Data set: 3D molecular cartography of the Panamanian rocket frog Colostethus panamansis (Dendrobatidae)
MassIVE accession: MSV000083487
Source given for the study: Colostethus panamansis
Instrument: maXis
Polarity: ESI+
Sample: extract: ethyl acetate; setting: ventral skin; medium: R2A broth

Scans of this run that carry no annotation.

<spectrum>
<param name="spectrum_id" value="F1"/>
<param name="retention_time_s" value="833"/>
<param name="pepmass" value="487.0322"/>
<mass>137.0336 182.0365 183.0336 204.0198 220.1574 222.0314 226.0257 240.0426 248.0148 485.4046</mass>
<relInt>4 9 5 5 5 20 11 4 100 7</relInt>
</spectrum>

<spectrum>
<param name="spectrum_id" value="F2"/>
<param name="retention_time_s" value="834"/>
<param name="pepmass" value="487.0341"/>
<mass>135.0805 182.0333 204.0206 222.0293 223.0346 226.0295 240.0447 248.0145 249.0191 304.1919</mass>
<relInt>6 30 17 63 5 11 6 100 12 4</relInt>
</spectrum>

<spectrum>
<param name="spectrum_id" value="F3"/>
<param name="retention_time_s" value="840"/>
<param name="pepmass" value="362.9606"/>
<mass>154.9824 182.0342 204.0203 213.0162 222.0311 223.0355 226.0284 226.9727 248.0120 249.0155</mass>
<relInt>8 24 36 7 100 13 44 8 93 11</relInt>
</spectrum>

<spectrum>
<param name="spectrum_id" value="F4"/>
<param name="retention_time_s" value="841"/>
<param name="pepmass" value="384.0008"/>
<mass>182.0357 204.0190 222.0320 240.0437 248.0102 249.0122 291.2003 292.2078 336.2602 381.3354</mass>
<relInt>25 30 100 12 89 12 20 11 12 13</relInt>
</spectrum>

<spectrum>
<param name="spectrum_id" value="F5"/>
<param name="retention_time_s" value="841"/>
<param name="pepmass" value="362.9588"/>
<mass>158.9792 182.0367 204.0206 222.0321 223.0333 226.0290 226.9714 240.0441 248.0136 249.0101</mass>
<relInt>14 26 14 85 7 29 10 11 100 9</relInt>
</spectrum>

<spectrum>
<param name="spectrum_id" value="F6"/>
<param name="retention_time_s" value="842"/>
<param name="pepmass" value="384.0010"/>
<mass>182.0401 204.0152 222.0299 223.0271 234.1380 240.0435 248.0124 249.0156 336.2548 381.3205</mass>
<relInt>10 15 75 8 8 8 100 8 7 11</relInt>
</spectrum>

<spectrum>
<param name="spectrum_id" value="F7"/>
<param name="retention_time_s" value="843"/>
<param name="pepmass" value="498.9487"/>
<mass>158.9751 182.0350 204.0225 222.0314 226.0303 226.9720 248.0125 249.0151 452.3140</mass>
<relInt>9 6 3 17 3 13 100 6 3</relInt>
</spectrum>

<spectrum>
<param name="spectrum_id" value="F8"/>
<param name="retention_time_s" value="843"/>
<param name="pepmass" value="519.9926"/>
<mass>135.1272 204.0201 221.0048 222.0297 248.0127 249.0159 251.0576 447.0512 517.4196 517.5062</mass>
<relInt>4 7 3 25 100 23 4 3 6 3</relInt>
</spectrum>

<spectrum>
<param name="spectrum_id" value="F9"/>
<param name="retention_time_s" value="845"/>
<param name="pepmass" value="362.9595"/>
<mass>150.1511 158.9800 164.9401 182.0341 204.0216 222.0331 226.0289 226.9726 240.0422 248.0114</mass>
<relInt>4 20 5 11 15 57 24 7 6 100</relInt>
</spectrum>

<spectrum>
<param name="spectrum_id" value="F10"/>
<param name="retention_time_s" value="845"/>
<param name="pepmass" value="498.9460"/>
<mass>158.9783 182.0334 222.0332 226.9715 248.0125 249.0208 497.4353</mass>
<relInt>25 3 16 19 100 8 4</relInt>
</spectrum>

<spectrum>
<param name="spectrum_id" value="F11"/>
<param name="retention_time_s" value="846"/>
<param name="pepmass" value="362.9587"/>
<mass>158.9793 182.0358 204.0193 205.0188 222.0296 223.0344 226.0268 248.0128 249.0219 360.2812</mass>
<relInt>45 29 21 9 100 14 30 94 13 11</relInt>
</spectrum>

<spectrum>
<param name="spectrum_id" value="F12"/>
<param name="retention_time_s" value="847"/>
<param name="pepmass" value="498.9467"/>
<mass>158.9787 159.9840 182.0343 204.0220 222.0305 226.9736 227.9686 240.0440 248.0131 249.0159</mass>
<relInt>51 5 5 4 28 34 5 6 100 15</relInt>
</spectrum>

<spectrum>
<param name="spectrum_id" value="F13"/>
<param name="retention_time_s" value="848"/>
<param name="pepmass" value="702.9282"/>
<mass>158.9780 184.1819 212.1816 213.1863 226.9714 248.0130 294.9694 341.2395 362.9576 430.9530</mass>
<relInt>18 4 4 4 100 6 4 9 19 7</relInt>
</spectrum>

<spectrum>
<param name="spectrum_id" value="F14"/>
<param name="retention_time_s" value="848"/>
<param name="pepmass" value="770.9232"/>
<mass>158.9781 226.9724 227.9751 248.0124 294.9662 362.9601 384.0001 430.9546</mass>
<relInt>12 100 4 10 4 21 6 11</relInt>
</spectrum>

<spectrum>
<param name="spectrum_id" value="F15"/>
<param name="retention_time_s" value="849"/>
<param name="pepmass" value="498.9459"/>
<mass>158.9771 182.0340 204.0181 222.0302 223.0336 226.9733 227.9687 240.0394 248.0130 249.0215</mass>
<relInt>85 4 8 13 5 70 4 4 100 6</relInt>
</spectrum>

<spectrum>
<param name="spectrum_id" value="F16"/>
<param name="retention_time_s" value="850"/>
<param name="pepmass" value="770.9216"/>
<mass>158.9782 226.9720 227.9771 294.9669 362.9590 363.9669 430.9494</mass>
<relInt>15 100 3 4 29 4 15</relInt>
</spectrum>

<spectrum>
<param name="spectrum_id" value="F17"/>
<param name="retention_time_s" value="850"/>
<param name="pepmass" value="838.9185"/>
<mass>158.9757 226.9715 294.9628 362.9608 430.9538 431.9619 498.9485 566.9395</mass>
<relInt>8 100 9 48 32 3 11 4</relInt>
</spectrum>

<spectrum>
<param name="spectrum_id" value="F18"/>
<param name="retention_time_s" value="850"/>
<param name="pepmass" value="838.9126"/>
<mass>158.9786 226.9718 227.9717 294.9662 362.9606 363.9586 430.9539 498.9432 566.9379</mass>
<relInt>9 100 3 11 49 5 27 8 6</relInt>
</spectrum>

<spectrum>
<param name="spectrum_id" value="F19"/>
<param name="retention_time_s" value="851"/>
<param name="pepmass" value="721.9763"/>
<mass>158.9770 226.9729 248.0118 316.0089 363.2230 384.0010 451.9956 519.9813 713.4690 721.9756</mass>
<relInt>4 12 17 4 4 26 16 6 5 100</relInt>
</spectrum>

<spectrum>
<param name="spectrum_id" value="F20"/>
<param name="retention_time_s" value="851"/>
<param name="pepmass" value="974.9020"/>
<mass>158.9797 226.9725 294.9698 362.9572 430.9535 431.9625 498.9500 566.9421 634.9404 702.9255</mass>
<relInt>9 100 12 54 67 6 19 24 13 8</relInt>
</spectrum>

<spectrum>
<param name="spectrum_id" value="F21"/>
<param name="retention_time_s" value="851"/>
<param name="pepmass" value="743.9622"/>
<mass>226.9741 242.9464 336.9579 713.9473 714.4438 728.9542 729.4538 729.9506 734.9609 743.9571</mass>
<relInt>15 9 9 13 8 41 34 7 10 100</relInt>
</spectrum>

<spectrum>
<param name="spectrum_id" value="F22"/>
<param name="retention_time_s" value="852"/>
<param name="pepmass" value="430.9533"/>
<mass>137.0848 158.9783 159.9816 222.0334 226.9683 248.0104 299.2025 311.3254 383.2827 429.2882</mass>
<relInt>6 100 11 7 50 21 6 9 6 5</relInt>
</spectrum>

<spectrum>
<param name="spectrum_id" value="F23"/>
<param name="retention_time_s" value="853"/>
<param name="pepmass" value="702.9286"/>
<mass>158.9772 212.1821 226.9714 294.9642 341.2376 362.9606 430.9531 454.3314 563.5549 564.5553</mass>
<relInt>23 9 100 4 6 14 4 4 23 11</relInt>
</spectrum>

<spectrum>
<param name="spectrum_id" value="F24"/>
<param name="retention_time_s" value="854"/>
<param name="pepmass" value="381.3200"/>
<mass>126.1010 206.1371 234.1346 236.1483 279.1962 291.1964 292.2010 336.2583 337.2603 381.3205</mass>
<relInt>15 10 24 12 15 52 11 54 12 100</relInt>
</spectrum>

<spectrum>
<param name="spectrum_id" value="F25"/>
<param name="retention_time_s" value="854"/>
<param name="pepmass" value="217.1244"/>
<mass>107.0982 111.0333 114.0958 145.1047 161.1139 170.0831 175.1098 186.1197 215.1511 217.1257</mass>
<relInt>9 6 7 7 12 7 10 8 13 100</relInt>
</spectrum>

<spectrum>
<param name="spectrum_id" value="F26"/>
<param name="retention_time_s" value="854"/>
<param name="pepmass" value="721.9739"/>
<mass>212.1870 248.0118 363.2261 384.0015 577.5748 578.5682 655.4483 678.4548 712.9596 721.9737</mass>
<relInt>3 6 3 6 3 5 5 3 6 100</relInt>
</spectrum>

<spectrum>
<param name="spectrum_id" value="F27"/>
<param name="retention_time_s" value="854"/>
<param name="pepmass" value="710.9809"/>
<mass>164.0230 184.1841 205.1352 212.1823 341.2393 342.2437 454.3303 567.4281 571.5190 669.5067</mass>
<relInt>43 35 50 78 100 33 59 39 62 30</relInt>
</spectrum>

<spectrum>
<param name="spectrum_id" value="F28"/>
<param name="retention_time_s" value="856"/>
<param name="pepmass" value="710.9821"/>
<mass>164.0228 184.1857 205.1354 212.1835 341.2388 342.2398 454.3340 455.3359 567.4271 571.5187</mass>
<relInt>23 40 51 68 100 26 60 20 32 22</relInt>
</spectrum>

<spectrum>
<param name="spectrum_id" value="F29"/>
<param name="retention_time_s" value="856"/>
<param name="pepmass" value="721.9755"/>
<mass>205.1359 212.1847 341.2382 363.2226 454.3317 577.5665 578.5726 655.4537 678.4523 721.9741</mass>
<relInt>2 4 3 4 3 4 6 3 2 100</relInt>
</spectrum>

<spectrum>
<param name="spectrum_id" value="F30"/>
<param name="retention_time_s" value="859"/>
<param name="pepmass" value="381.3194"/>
<mass>126.1025 178.0995 206.1340 225.1751 234.1330 263.1644 279.1920 291.1961 336.2566 381.3197</mass>
<relInt>17 11 20 14 31 13 21 77 75 100</relInt>
</spectrum>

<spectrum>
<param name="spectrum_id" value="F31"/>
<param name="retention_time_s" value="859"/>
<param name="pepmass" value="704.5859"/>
<mass>184.1863 212.1823 213.1870 341.2379 342.2430 454.3375 455.3371 563.5535 564.5574 565.5687</mass>
<relInt>11 28 15 31 12 14 9 100 50 10</relInt>
</spectrum>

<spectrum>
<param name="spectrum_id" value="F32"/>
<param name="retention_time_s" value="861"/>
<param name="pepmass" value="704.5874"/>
<mass>184.1925 205.1434 212.1912 213.1943 341.2500 342.2509 454.3510 455.3506 563.5751 564.5765</mass>
<relInt>19 9 46 11 41 17 15 10 100 24</relInt>
</spectrum>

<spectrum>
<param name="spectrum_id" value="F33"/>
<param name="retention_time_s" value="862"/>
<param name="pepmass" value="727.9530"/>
<mass>184.1918 205.1431 212.1903 341.2512 454.3464 589.5874 626.9105 675.4523 675.9504 676.4504</mass>
<relInt>68 30 92 100 46 38 35 60 56 34</relInt>
</spectrum>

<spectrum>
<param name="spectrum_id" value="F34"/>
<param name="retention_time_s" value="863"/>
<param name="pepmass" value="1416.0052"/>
<mass>567.4488 863.6368 881.6428 994.7568 995.7468 1176.8839 1177.8634 1293.9766 1294.9735 1295.9683</mass>
<relInt>37 34 51 55 36 49 41 100 63 45</relInt>
</spectrum>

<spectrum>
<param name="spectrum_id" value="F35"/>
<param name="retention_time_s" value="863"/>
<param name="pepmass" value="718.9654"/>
<mass>212.1840 341.2364 454.3264 548.8540 575.5562 576.5649 577.5731 655.4583 709.9580 718.9670</mass>
<relInt>22 23 14 15 35 15 16 16 14 100</relInt>
</spectrum>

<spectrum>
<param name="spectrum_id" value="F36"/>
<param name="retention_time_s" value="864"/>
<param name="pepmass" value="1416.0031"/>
<mass>567.4247 695.4968 863.5927 994.6953 1176.8325 1177.8217 1293.9164 1294.9237 1295.9240 1398.9679</mass>
<relInt>31 36 41 38 49 40 100 91 31 30</relInt>
</spectrum>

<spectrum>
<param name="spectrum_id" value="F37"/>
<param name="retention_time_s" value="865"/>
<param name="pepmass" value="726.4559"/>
<mass>184.1859 205.1358 212.1835 341.2369 454.3356 557.8341 569.3438 675.4348 676.4241 726.4506</mass>
<relInt>55 37 96 100 48 40 36 43 37 42</relInt>
</spectrum>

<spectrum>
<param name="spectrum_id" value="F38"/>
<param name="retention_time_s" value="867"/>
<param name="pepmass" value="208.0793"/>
<mass>116.0593 117.0614 118.0714 118.9623 134.0718 144.0583 162.0699 180.0798 192.1162 208.0799</mass>
<relInt>45 6 7 5 10 10 20 12 5 100</relInt>
</spectrum>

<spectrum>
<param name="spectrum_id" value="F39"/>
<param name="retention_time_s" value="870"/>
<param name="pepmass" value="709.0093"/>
<mass>184.1866 205.1378 212.1828 213.1823 341.2373 342.2411 426.3346 454.3316 455.3347 567.4271</mass>
<relInt>22 48 100 13 100 26 13 52 16 42</relInt>
</spectrum>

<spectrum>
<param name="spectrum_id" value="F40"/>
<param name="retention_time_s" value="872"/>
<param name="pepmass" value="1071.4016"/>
<mass>155.0876 208.0800 225.0394 243.0480 252.0451 261.0727 405.1146 567.1863 718.9474 719.4527</mass>
<relInt>7 8 11 100 6 7 31 16 6 7</relInt>
</spectrum>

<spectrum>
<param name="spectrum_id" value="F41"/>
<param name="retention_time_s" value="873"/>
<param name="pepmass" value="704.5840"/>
<mass>184.1857 205.1362 212.1822 213.1871 341.2372 342.2396 454.3332 563.5532 564.5595 567.4243</mass>
<relInt>42 31 85 35 100 53 46 46 25 37</relInt>
</spectrum>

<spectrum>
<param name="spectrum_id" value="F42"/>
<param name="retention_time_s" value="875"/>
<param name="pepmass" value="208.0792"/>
<mass>116.0599 117.0652 118.0763 134.0734 144.0541 162.0708 163.0714 164.0857 180.0837 208.0790</mass>
<relInt>15 8 11 6 5 15 6 3 11 100</relInt>
</spectrum>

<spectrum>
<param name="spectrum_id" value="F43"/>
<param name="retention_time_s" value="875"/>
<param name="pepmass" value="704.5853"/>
<mass>184.1909 205.1362 212.1825 341.2413 342.2459 355.2646 454.3321 455.3325 563.5515 564.5653</mass>
<relInt>26 27 100 90 54 24 42 29 85 31</relInt>
</spectrum>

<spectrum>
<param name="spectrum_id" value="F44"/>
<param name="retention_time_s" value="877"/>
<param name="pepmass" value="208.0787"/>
<mass>107.0562 116.0593 117.0679 118.0770 144.0563 162.0683 164.0861 180.0803 181.0926 208.0783</mass>
<relInt>3 20 3 3 6 14 3 21 3 100</relInt>
</spectrum>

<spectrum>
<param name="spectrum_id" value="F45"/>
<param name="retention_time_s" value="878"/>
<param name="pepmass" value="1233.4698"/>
<mass>98.9932 225.0398 230.0573 243.0490 244.0548 261.0536 405.1122 567.1857 568.1860 729.2492</mass>
<relInt>12 13 7 100 8 12 61 32 9 10</relInt>
</spectrum>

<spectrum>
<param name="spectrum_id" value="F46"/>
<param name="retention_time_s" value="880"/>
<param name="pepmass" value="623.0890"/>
<mass>394.0048 414.0155 416.0110 456.0298 476.0395 478.0333 540.0541 541.0569 558.0665 623.0889</mass>
<relInt>22 14 14 23 18 39 99 13 30 100</relInt>
</spectrum>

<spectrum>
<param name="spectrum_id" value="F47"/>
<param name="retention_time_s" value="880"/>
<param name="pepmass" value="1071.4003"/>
<mass>98.9945 164.0859 225.0349 243.0491 244.0527 405.1197 406.1189 423.1364 567.1884 729.2548</mass>
<relInt>13 6 6 100 11 51 15 8 11 7</relInt>
</spectrum>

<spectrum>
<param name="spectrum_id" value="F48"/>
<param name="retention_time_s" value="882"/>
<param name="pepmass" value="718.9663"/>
<mass>212.1869 548.8546 602.8939 603.4013 652.4432 666.4394 666.9417 709.9596 710.4666 718.9654</mass>
<relInt>6 8 7 6 6 7 6 13 7 100</relInt>
</spectrum>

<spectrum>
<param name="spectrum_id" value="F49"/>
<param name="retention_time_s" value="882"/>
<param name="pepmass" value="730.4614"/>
<mass>184.1833 212.1777 341.2341 569.8518 589.5707 675.4239 727.9527 728.4466 728.9517 730.4615</mass>
<relInt>58 42 61 43 43 46 66 100 62 94</relInt>
</spectrum>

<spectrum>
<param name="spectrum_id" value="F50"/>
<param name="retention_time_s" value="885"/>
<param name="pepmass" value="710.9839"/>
<mass>184.1840 205.1365 208.0774 212.1829 341.2380 342.2438 426.3379 454.3311 455.3385 567.4225</mass>
<relInt>15 40 16 81 100 15 19 58 15 25</relInt>
</spectrum>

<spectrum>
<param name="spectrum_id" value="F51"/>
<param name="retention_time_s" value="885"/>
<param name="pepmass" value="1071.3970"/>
<mass>97.0359 98.9920 208.0802 225.0366 243.0478 261.0582 405.1155 406.1261 567.1906 585.1831</mass>
<relInt>10 8 9 5 100 8 64 9 21 6</relInt>
</spectrum>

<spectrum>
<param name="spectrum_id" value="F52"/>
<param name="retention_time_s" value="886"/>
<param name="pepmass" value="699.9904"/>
<mass>184.1859 205.1344 212.1831 300.2167 341.2368 342.2397 454.3307 455.3332 567.4257 568.4277</mass>
<relInt>35 43 83 13 100 13 64 19 45 14</relInt>
</spectrum>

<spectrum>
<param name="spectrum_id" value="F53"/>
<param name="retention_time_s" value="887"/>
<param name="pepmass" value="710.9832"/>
<mass>184.1835 205.1366 212.1853 341.2357 342.2431 426.3401 454.3319 567.4230 600.4034 710.9861</mass>
<relInt>53 37 75 100 27 18 44 25 20 22</relInt>
</spectrum>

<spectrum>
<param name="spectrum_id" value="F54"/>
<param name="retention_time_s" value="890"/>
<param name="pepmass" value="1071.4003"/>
<mass>98.9877 127.0516 243.0480 244.0520 261.0558 405.1164 406.1201 423.1218 567.1855 729.2454</mass>
<relInt>7 6 100 9 11 61 7 5 13 8</relInt>
</spectrum>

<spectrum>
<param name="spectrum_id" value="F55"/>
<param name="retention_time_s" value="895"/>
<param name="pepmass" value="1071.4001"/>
<mass>98.9910 145.0652 243.0465 244.0489 405.1135 423.1219 567.1792 568.1792 622.0894 806.4274</mass>
<relInt>8 5 100 8 43 8 16 6 6 4</relInt>
</spectrum>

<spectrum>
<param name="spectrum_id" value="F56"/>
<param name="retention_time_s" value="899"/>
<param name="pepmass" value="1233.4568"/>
<mass>243.0466 261.0587 290.1253 405.1188 567.1907 622.0959 729.2515 747.2961 891.3174 892.3115</mass>
<relInt>100 10 35 84 25 13 20 10 13 10</relInt>
</spectrum>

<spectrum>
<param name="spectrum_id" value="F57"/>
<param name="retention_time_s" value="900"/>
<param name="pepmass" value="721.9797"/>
<mass>341.2372 602.9020 652.4418 666.4439 666.9376 675.4378 718.9662 719.4656 719.9688 720.4784</mass>
<relInt>9 10 9 13 8 10 100 92 53 15</relInt>
</spectrum>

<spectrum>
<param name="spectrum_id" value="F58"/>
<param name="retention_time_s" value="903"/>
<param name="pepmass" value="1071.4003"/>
<mass>98.9926 208.0772 243.0486 261.0567 405.1170 406.1170 423.1434 488.2173 567.1848 568.1829</mass>
<relInt>13 7 100 5 36 9 8 6 14 5</relInt>
</spectrum>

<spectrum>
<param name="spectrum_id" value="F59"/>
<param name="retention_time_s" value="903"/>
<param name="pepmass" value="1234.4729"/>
<mass>243.0506 290.1348 326.1438 405.1165 406.1019 423.1244 488.2219 567.1819 568.1900 893.3384</mass>
<relInt>100 11 16 70 12 17 9 30 16 10</relInt>
</spectrum>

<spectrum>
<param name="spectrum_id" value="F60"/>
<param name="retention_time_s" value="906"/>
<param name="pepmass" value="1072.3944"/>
<mass>225.0344 243.0483 290.1351 326.1531 405.1154 423.1272 488.2169 567.1923 622.0834 729.2542</mass>
<relInt>13 100 12 11 79 9 10 16 10 12</relInt>
</spectrum>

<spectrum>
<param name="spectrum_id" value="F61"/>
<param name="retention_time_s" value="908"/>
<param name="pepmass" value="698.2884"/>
<mass>184.1862 212.1839 213.1845 216.1211 341.2409 342.2433 454.3280 455.3351 567.4248 568.4279</mass>
<relInt>65 81 23 14 100 18 29 16 20 13</relInt>
</spectrum>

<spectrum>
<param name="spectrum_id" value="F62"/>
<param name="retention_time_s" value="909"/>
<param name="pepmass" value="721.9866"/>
<mass>602.8961 616.8895 652.9490 666.4472 667.4490 706.0350 718.9616 719.4680 719.9729 720.4710</mass>
<relInt>15 18 10 11 13 11 100 71 51 15</relInt>
</spectrum>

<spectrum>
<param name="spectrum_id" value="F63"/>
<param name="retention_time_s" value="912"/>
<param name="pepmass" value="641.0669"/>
<mass>228.1681 326.1530 459.1860 539.9975 541.2729 546.6416 585.1055 596.1439 602.0908 622.1022</mass>
<relInt>71 60 55 65 67 54 53 53 100 56</relInt>
</spectrum>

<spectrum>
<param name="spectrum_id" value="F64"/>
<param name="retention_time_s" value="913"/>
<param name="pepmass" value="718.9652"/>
<mass>184.1819 437.2879 602.8987 603.4235 616.9026 652.4417 652.9392 666.4460 666.9417 718.9686</mass>
<relInt>7 8 9 10 13 8 7 7 11 100</relInt>
</spectrum>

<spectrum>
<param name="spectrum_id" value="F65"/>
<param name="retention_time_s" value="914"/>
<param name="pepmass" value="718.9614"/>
<mass>136.0857 244.1446 415.1165 460.2915 548.8410 602.0898 622.0790 675.9578 710.4385 718.9636</mass>
<relInt>7 7 7 8 10 8 8 9 7 100</relInt>
</spectrum>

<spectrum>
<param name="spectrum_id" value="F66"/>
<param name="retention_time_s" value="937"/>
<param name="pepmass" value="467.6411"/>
<mass>101.1137 152.0710 153.0558 178.0880 208.1017 236.1015 248.0275 254.1114 255.1149 306.0930</mass>
<relInt>8 64 9 13 38 12 9 100 9 9</relInt>
</spectrum>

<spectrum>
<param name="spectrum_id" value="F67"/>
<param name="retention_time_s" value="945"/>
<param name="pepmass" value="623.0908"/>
<mass>331.9840 394.0072 414.0155 416.0098 456.0283 476.0376 478.0327 540.0548 558.0688 623.0897</mass>
<relInt>16 24 18 15 20 23 42 97 31 100</relInt>
</spectrum>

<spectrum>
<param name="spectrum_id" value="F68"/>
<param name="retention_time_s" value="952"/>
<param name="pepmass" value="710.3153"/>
<mass>152.0724 156.0462 342.1894 386.1788 387.1885 388.1831 502.0038 622.0790 623.0782 710.3180</mass>
<relInt>7 6 34 100 22 8 6 13 8 6</relInt>
</spectrum>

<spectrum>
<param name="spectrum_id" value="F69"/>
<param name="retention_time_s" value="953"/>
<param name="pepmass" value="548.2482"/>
<mass>110.0838 258.1206 276.1526 277.0200 324.1732 342.1875 343.1948 368.1602 386.1805 387.1800</mass>
<relInt>4 5 4 5 9 63 16 6 100 21</relInt>
</spectrum>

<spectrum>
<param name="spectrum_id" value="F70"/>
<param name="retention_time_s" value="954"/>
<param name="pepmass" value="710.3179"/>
<mass>109.0409 199.0994 342.1868 386.1780 387.1861 389.2116 525.2709 548.2465 562.1154 579.7253</mass>
<relInt>4 4 29 100 24 5 4 11 4 5</relInt>
</spectrum>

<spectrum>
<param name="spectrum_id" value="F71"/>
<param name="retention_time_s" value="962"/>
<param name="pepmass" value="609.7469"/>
<mass>98.9942 127.0494 207.0249 225.0370 243.0498 292.1384 310.1564 311.1555 472.2234 490.2294</mass>
<relInt>30 81 17 60 17 25 100 19 40 11</relInt>
</spectrum>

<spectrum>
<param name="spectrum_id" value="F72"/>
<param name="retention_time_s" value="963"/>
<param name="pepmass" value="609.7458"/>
<mass>98.9929 127.0512 207.0217 225.0372 243.0486 292.1414 310.1545 311.1562 472.2279 473.2178</mass>
<relInt>11 37 21 38 13 12 100 17 58 10</relInt>
</spectrum>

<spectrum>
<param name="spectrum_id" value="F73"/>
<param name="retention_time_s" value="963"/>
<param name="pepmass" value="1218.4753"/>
<mass>243.0492 244.1202 274.1331 310.1575 405.1147 472.2238 473.2344 567.1819 1200.4640 1218.4757</mass>
<relInt>30 26 100 18 59 20 16 23 17 22</relInt>
</spectrum>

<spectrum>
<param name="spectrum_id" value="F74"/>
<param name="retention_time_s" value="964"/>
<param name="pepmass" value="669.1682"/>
<mass>152.0697 236.1342 314.1545 315.1678 351.1982 433.0863 558.0693 622.0801 623.0795 651.0591</mass>
<relInt>49 10 9 9 9 9 16 100 22 10</relInt>
</spectrum>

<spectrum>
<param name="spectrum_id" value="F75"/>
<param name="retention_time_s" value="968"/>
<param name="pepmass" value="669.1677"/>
<mass>109.0395 152.0701 341.7171 347.0620 473.1801 558.0745 622.0878 622.1983 622.8072 623.0916</mass>
<relInt>8 38 8 8 8 9 100 8 9 12</relInt>
</spectrum>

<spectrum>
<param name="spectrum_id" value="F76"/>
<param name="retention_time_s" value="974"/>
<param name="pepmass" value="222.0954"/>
<mass>103.0638 105.0814 130.0729 131.0834 158.0743 176.0873 177.0912 184.9737 194.1044 222.0946</mass>
<relInt>12 12 15 16 12 100 23 13 23 85</relInt>
</spectrum>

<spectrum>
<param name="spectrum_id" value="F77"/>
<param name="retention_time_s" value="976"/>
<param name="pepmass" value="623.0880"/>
<mass>394.0064 414.0152 416.0099 456.0290 476.0365 478.0325 540.0543 541.0558 558.0677 623.0894</mass>
<relInt>21 15 15 21 23 38 90 11 35 100</relInt>
</spectrum>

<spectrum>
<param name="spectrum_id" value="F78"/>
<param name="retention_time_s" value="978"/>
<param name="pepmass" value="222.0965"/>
<mass>105.0777 130.0778 131.0835 132.0941 148.0860 158.0728 176.0862 194.0976 204.0834 222.0962</mass>
<relInt>10 26 23 13 14 15 62 13 11 100</relInt>
</spectrum>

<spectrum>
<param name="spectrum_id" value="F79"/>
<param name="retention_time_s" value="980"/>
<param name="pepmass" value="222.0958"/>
<mass>105.0800 117.0690 130.0768 131.0840 132.0928 158.0732 176.0871 177.0904 194.0953 222.0973</mass>
<relInt>15 20 40 25 9 28 100 14 16 76</relInt>
</spectrum>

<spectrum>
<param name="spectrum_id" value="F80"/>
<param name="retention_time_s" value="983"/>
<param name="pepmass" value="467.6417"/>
<mass>136.0717 146.0759 152.0707 178.0877 190.0931 208.1001 236.1013 254.1117 298.1233 396.1751</mass>
<relInt>10 10 60 28 26 44 20 100 10 10</relInt>
</spectrum>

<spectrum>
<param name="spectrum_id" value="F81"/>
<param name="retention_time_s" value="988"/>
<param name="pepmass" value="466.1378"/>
<mass>108.0529 112.0623 127.0438 152.0703 178.0879 190.0950 208.0993 254.1089 255.1166 298.1032</mass>
<relInt>10 22 11 57 58 22 37 100 12 10</relInt>
</spectrum>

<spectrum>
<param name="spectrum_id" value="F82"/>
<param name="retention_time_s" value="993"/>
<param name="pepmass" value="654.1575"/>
<mass>112.0565 136.0738 137.0681 142.9556 187.0448 348.1069 362.1310 517.6152 622.0925 623.0836</mass>
<relInt>10 100 11 8 8 11 9 9 19 8</relInt>
</spectrum>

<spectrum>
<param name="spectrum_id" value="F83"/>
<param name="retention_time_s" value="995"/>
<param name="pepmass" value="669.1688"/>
<mass>97.0363 112.0611 125.0058 152.0682 464.1925 474.5637 540.0542 558.1135 622.0870 623.0846</mass>
<relInt>6 15 5 25 5 6 9 10 100 22</relInt>
</spectrum>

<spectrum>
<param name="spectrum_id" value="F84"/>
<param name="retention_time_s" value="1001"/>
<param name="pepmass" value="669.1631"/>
<mass>112.0581 152.0698 177.0087 189.0694 354.1842 396.0047 478.0444 622.0226 622.0838 623.1004</mass>
<relInt>8 25 11 5 5 5 6 7 100 19</relInt>
</spectrum>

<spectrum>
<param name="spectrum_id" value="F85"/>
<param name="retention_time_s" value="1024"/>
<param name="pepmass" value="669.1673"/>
<mass>112.0622 130.0558 152.0711 357.9112 420.1185 558.0645 622.0814 623.0822 623.1400 624.0870</mass>
<relInt>33 6 36 7 6 8 100 21 7 9</relInt>
</spectrum>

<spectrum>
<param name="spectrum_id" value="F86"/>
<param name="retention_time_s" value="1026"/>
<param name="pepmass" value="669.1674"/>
<mass>112.0583 132.1167 152.0701 218.0842 240.9214 325.0757 540.0467 558.1157 622.0864 623.0897</mass>
<relInt>14 7 26 7 7 7 9 7 100 12</relInt>
</spectrum>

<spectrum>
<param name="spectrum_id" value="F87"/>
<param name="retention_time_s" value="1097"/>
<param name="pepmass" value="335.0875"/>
<mass>112.0598 150.0759 152.0709 153.0545 162.0800 177.0105 306.0720</mass>
<relInt>40 6 100 13 4 7 5</relInt>
</spectrum>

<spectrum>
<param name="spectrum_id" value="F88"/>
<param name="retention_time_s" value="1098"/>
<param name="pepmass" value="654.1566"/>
<mass>136.0743 137.0752 152.0705 258.1765 277.1419 330.0861 348.1040 402.2010 428.0850 654.1623</mass>
<relInt>100 9 9 8 8 9 12 8 11 11</relInt>
</spectrum>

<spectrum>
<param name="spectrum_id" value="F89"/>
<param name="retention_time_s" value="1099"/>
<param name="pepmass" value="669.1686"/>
<mass>112.0610 130.0623 150.0908 152.0674 245.1405 247.1449 306.0757 420.1137 622.0827 623.0820</mass>
<relInt>54 13 10 20 10 12 19 19 100 15</relInt>
</spectrum>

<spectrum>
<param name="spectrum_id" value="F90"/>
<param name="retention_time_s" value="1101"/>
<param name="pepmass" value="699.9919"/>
<mass>184.1857 205.1361 212.1833 341.2365 342.2417 454.3314 455.3347 497.3295 567.4230 610.4266</mass>
<relInt>36 48 85 100 20 81 31 16 51 14</relInt>
</spectrum>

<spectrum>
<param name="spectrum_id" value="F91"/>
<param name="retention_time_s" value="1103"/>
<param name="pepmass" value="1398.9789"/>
<mass>567.4240 863.5993 864.6036 881.6146 994.7194 1176.8322 1177.8365 1293.9231 1294.9178 1295.9325</mass>
<relInt>81 48 41 48 58 49 45 100 65 52</relInt>
</spectrum>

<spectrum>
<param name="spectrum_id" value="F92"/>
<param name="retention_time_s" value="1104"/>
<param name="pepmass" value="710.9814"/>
<mass>184.1843 201.1413 205.1344 212.1835 341.2405 342.2435 356.2619 454.3362 455.3344 567.4300</mass>
<relInt>21 15 39 94 100 14 16 60 28 31</relInt>
</spectrum>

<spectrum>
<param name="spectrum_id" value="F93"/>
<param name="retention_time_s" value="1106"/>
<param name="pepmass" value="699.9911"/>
<mass>184.1873 205.1378 212.1836 341.2394 342.2418 426.3340 454.3313 455.3364 567.4272 568.4243</mass>
<relInt>22 39 71 100 15 15 64 21 37 17</relInt>
</spectrum>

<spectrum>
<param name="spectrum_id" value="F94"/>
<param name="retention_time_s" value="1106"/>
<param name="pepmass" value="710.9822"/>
<mass>184.1866 205.1365 212.1847 213.1855 341.2353 342.2448 427.2543 454.3340 455.3383 567.4251</mass>
<relInt>30 50 100 23 68 24 12 63 18 33</relInt>
</spectrum>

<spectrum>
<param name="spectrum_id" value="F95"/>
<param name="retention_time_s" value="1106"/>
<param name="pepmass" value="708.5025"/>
<mass>184.1873 205.1374 212.1842 213.1880 341.2369 342.2392 355.2630 454.3295 455.3315 567.4217</mass>
<relInt>18 31 100 21 99 16 14 93 27 33</relInt>
</spectrum>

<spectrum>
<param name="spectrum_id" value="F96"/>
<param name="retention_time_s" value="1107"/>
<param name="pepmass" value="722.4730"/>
<mass>184.1843 205.1390 212.1906 341.2369 552.3741 591.9062 622.0930 669.4495 710.9650 713.4985</mass>
<relInt>43 42 100 35 31 32 47 35 30 28</relInt>
</spectrum>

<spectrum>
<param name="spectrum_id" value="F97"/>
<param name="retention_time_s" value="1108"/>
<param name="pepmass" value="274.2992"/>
<mass>106.0927 107.1036 173.0220 229.0509 230.2667 231.1776 244.0756 254.2725 256.2835 274.2957</mass>
<relInt>6 6 7 7 8 5 7 6 46 100</relInt>
</spectrum>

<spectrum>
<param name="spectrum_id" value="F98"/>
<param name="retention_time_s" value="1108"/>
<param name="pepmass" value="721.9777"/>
<mass>184.1875 185.1761 205.1388 212.1825 341.2411 454.3280 567.4293 622.0865 713.9692 721.9747</mass>
<relInt>15 12 15 29 26 19 22 14 13 100</relInt>
</spectrum>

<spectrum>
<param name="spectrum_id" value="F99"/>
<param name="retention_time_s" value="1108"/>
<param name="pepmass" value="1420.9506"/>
<mass>454.3303 863.6055 881.6085 994.7092 1082.7305 1194.8405 1293.9359 1294.9512 1399.9889 1420.9493</mass>
<relInt>7 18 8 17 7 10 18 10 9 100</relInt>
</spectrum>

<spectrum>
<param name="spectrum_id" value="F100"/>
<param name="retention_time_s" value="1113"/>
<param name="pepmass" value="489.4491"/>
<mass>141.0916 239.0907 426.2124 444.3929 445.3985 446.3853 447.4014 448.2457 455.1440 489.4468</mass>
<relInt>13 9 8 100 27 24 10 9 10 66</relInt>
</spectrum>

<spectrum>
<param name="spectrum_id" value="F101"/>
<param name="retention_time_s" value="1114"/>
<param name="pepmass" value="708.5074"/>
<mass>184.1868 205.1361 212.1841 213.1851 341.2396 342.2436 454.3327 455.3336 564.5582 567.4230</mass>
<relInt>28 47 87 12 100 22 91 12 14 45</relInt>
</spectrum>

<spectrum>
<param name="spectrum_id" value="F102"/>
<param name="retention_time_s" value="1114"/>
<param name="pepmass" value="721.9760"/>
<mass>185.1875 201.1354 205.1384 212.1883 341.2341 342.2467 454.3315 552.3703 718.9599 721.9760</mass>
<relInt>5 4 12 8 10 8 11 5 4 100</relInt>
</spectrum>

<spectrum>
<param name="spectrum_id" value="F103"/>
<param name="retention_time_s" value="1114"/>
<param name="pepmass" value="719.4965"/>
<mass>184.1897 205.1358 212.1874 213.1864 341.2364 342.2448 454.3322 567.4446 575.5565 577.5773</mass>
<relInt>54 100 87 43 97 33 95 38 43 33</relInt>
</spectrum>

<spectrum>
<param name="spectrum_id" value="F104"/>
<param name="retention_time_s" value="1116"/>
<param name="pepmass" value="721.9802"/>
<mass>184.1845 205.1358 212.1831 341.2365 454.3349 567.4255 599.9097 605.3940 713.9893 721.9794</mass>
<relInt>9 8 22 11 10 5 6 6 5 100</relInt>
</spectrum>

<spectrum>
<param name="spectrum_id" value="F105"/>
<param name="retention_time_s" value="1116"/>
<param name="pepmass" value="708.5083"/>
<mass>184.1851 205.1385 212.1846 213.1818 341.2402 342.2412 454.3346 455.3384 567.4280 568.4309</mass>
<relInt>38 71 100 14 92 25 77 21 49 21</relInt>
</spectrum>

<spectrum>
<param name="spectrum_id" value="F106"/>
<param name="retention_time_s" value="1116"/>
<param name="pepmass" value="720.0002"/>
<mass>184.1902 205.1383 212.1851 300.2116 341.2388 363.2186 454.3374 455.3398 567.4276 605.3923</mass>
<relInt>27 54 87 19 100 29 50 26 22 18</relInt>
</spectrum>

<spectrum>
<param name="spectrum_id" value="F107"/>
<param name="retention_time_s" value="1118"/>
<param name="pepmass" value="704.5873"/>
<mass>184.1854 205.1365 212.1828 213.1873 341.2382 342.2430 454.3316 455.3384 563.5500 564.5577</mass>
<relInt>35 18 100 45 65 26 35 34 44 23</relInt>
</spectrum>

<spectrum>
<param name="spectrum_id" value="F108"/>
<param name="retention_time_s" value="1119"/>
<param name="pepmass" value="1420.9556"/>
<mass>567.4271 695.4988 881.6205 882.6225 1176.8090 1177.8335 1293.9415 1294.9397 1295.9421 1420.9751</mass>
<relInt>13 7 7 6 7 6 10 19 7 100</relInt>
</spectrum>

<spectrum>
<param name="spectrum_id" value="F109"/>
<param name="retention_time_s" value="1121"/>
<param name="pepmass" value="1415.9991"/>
<mass>454.3282 567.4266 863.5995 994.7162 995.7062 1176.8340 1177.8370 1293.9163 1294.9221 1295.9119</mass>
<relInt>21 44 48 36 28 55 36 100 53 21</relInt>
</spectrum>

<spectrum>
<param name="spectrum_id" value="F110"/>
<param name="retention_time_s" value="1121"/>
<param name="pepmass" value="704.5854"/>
<mass>184.1848 205.1356 212.1828 213.1858 341.2398 342.2412 454.3311 563.5591 564.5594 567.4290</mass>
<relInt>35 36 84 39 100 50 26 64 28 26</relInt>
</spectrum>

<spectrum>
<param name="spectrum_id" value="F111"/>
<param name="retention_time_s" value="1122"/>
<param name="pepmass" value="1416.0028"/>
<mass>567.4272 863.6090 864.6129 881.6065 994.7015 1176.8182 1194.8431 1293.9214 1294.9321 1295.9229</mass>
<relInt>42 36 35 30 42 47 32 100 84 36</relInt>
</spectrum>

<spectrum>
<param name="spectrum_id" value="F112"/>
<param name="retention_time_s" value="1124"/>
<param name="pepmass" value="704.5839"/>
<mass>184.1843 185.1908 205.1344 212.1838 213.1868 341.2383 342.2402 454.3316 455.3359 563.5533</mass>
<relInt>30 16 25 100 19 87 50 39 16 49</relInt>
</spectrum>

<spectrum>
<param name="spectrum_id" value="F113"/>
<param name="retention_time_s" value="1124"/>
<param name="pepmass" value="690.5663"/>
<mass>98.1117 103.0606 121.1152 237.2418 452.2344 549.5348 550.5378 551.5538 552.5602 632.7605</mass>
<relInt>8 7 10 12 8 100 41 29 7 7</relInt>
</spectrum>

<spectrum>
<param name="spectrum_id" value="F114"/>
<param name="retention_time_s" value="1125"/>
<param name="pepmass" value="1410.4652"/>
<mass>863.6087 994.7064 1176.8423 1177.8937 1194.8217 1194.8568 1293.9218 1294.9309 1398.9723 1399.9923</mass>
<relInt>16 19 31 14 17 23 100 29 33 20</relInt>
</spectrum>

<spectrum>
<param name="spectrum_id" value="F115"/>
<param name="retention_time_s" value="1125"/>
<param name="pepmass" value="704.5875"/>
<mass>184.1861 212.1832 213.1841 341.2383 342.2411 454.3275 455.3319 563.5535 564.5589 567.4219</mass>
<relInt>34 93 30 100 45 33 23 65 41 22</relInt>
</spectrum>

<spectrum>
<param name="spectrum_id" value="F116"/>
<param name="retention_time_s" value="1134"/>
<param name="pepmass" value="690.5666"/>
<mass>95.0914 109.1102 149.1434 163.1648 165.1832 237.2417 266.1234 549.5369 550.5399 551.5451</mass>
<relInt>8 6 4 4 4 13 5 100 22 30</relInt>
</spectrum>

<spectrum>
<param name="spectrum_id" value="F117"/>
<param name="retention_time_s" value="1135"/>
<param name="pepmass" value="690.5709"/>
<mass>109.1118 212.1771 237.2366 239.2572 280.2856 313.2985 549.5381 550.5396 551.5541 552.5479</mass>
<relInt>5 4 6 5 5 6 100 48 15 6</relInt>
</spectrum>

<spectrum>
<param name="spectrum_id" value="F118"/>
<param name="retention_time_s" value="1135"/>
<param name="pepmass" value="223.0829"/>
<mass>100.0933 109.1104 115.0613 191.0161 191.0370 207.0533 208.0482 209.0077 209.0333 211.0227</mass>
<relInt>37 38 35 85 52 100 41 49 65 43</relInt>
</spectrum>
